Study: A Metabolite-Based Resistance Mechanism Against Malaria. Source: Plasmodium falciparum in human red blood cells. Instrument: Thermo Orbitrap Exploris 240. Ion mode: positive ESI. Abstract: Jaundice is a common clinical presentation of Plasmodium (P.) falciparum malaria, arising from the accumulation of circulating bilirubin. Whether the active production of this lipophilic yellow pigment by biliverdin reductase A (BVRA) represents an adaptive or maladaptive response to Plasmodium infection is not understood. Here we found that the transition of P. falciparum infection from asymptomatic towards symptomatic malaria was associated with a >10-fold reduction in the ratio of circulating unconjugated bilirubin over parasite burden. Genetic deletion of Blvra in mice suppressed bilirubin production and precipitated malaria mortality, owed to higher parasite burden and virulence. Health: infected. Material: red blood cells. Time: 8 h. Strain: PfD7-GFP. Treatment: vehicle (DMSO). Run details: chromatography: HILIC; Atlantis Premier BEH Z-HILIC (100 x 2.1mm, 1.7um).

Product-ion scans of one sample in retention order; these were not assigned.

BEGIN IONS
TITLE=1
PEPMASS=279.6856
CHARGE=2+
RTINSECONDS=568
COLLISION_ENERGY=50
60.081 8
67.163 4
69.679 3
70.065 15
84.081 17
92.477 3
120.081 17
128.107 4
129.112 4
139.788 4
144.250 3
183.149 17
195.149 4
201.448 3
205.473 3
206.152 36
240.171 4
241.157 3
279.686 100
294.316 3
306.218 18
END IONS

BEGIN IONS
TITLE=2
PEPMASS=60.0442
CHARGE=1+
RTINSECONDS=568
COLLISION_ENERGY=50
42.034 3
43.018 39
52.523 1
55.739 1
60.044 100
END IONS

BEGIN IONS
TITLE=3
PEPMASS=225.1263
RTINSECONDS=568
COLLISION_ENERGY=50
58.065 100
161.128 49
163.923 51
225.129 56
END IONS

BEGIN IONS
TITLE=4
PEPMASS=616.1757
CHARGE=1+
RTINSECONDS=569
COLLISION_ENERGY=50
71.038 12
75.010 11
152.844 11
483.135 12
497.144 45
498.152 66
557.160 76
616.176 100
END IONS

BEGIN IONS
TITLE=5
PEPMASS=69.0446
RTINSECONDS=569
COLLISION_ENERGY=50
67.244 11
69.045 100
END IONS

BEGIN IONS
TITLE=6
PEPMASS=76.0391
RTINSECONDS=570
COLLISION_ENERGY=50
52.318 100
END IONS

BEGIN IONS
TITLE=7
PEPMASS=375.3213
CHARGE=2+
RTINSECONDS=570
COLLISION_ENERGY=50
109.131 100
113.977 90
114.214 91
144.630 94
166.799 89
283.340 88
611.318 100
END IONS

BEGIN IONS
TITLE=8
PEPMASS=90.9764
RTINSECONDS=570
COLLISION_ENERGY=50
45.984 100
53.673 89
55.058 74
55.422 72
56.246 76
END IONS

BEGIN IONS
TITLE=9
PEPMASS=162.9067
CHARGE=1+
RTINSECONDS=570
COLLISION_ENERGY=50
97.517 83
115.386 100
126.529 92
146.135 94
END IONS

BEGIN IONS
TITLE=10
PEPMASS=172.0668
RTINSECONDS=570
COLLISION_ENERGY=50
49.969 49
60.057 100
67.055 54
77.027 100
109.101 47
153.001 42
END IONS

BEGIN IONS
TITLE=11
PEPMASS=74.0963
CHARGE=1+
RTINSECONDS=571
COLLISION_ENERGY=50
46.065 11
74.096 100
END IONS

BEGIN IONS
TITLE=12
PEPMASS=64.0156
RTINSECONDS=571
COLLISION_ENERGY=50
42.145 68
46.477 88
46.763 83
59.093 100
END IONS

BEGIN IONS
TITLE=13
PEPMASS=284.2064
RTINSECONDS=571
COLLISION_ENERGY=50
120.905 43
200.927 38
209.048 37
239.107 100
END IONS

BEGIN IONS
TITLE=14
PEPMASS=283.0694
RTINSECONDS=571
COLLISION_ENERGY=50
128.007 10
140.076 9
152.835 10
157.124 10
239.106 96
283.070 100
END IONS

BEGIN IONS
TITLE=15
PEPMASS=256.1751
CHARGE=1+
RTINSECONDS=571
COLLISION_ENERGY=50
125.994 100
END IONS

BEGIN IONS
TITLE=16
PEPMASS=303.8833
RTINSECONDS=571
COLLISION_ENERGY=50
58.065 30
91.054 100
212.237 17
END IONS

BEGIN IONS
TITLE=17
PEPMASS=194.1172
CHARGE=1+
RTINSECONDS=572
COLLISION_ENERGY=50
58.065 31
107.049 19
135.044 100
156.909 10
194.117 47
END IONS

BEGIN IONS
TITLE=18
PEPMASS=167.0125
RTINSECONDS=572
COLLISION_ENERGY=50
49.147 40
66.753 41
71.122 41
71.444 43
75.491 38
84.960 100
93.814 42
119.419 40
122.116 50
END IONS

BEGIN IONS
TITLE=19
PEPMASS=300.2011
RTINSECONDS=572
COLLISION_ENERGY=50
55.472 78
75.674 82
85.544 100
110.048 76
136.976 80
164.598 76
174.123 79
230.355 78
END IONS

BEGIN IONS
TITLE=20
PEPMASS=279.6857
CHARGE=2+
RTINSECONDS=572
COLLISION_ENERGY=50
60.081 7
63.397 4
70.065 15
84.080 24
94.846 4
120.080 23
138.092 5
146.419 5
183.149 18
184.157 5
199.746 4
206.152 33
226.477 4
232.730 5
277.908 5
279.686 100
306.217 14
501.784 4
END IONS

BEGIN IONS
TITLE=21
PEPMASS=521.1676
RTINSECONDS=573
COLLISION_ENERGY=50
71.884 3
202.793 4
261.089 5
283.036 2
283.070 100
283.110 4
326.668 3
442.826 3
END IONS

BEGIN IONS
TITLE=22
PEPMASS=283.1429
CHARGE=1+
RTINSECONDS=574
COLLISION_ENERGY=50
131.118 24
239.106 30
240.109 61
241.103 100
END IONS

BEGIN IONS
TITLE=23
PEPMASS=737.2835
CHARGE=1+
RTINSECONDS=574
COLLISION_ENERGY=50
157.133 4
261.088 100
302.114 1
END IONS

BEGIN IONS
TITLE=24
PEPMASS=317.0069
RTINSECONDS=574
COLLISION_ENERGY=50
53.647 17
78.278 18
112.717 20
136.313 20
223.239 16
317.008 100
END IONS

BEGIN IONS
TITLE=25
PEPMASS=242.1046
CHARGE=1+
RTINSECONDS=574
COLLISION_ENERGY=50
70.065 14
88.076 8
89.079 12
113.104 7
131.119 8
132.122 21
155.037 6
225.807 6
242.106 100
END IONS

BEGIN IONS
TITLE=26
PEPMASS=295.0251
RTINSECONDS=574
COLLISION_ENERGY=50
60.833 9
75.863 9
87.236 10
149.304 9
248.185 11
295.025 100
END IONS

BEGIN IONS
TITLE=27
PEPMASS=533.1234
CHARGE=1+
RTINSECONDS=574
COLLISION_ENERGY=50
183.006 1
187.037 1
201.017 2
234.969 2
263.000 2
264.978 4
293.010 6
295.025 100
336.052 7
533.124 5
END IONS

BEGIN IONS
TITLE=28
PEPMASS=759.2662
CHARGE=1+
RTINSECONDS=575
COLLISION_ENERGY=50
97.896 1
239.105 2
261.088 8
283.029 3
283.040 2
283.070 100
283.110 2
370.222 1
397.416 2
435.918 1
521.164 1
END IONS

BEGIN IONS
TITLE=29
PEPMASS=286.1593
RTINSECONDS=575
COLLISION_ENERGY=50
54.031 83
108.925 80
188.168 84
241.102 100
END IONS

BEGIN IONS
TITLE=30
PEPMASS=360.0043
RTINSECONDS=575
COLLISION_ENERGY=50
91.055 76
95.866 68
239.107 99
259.930 100
314.001 77
END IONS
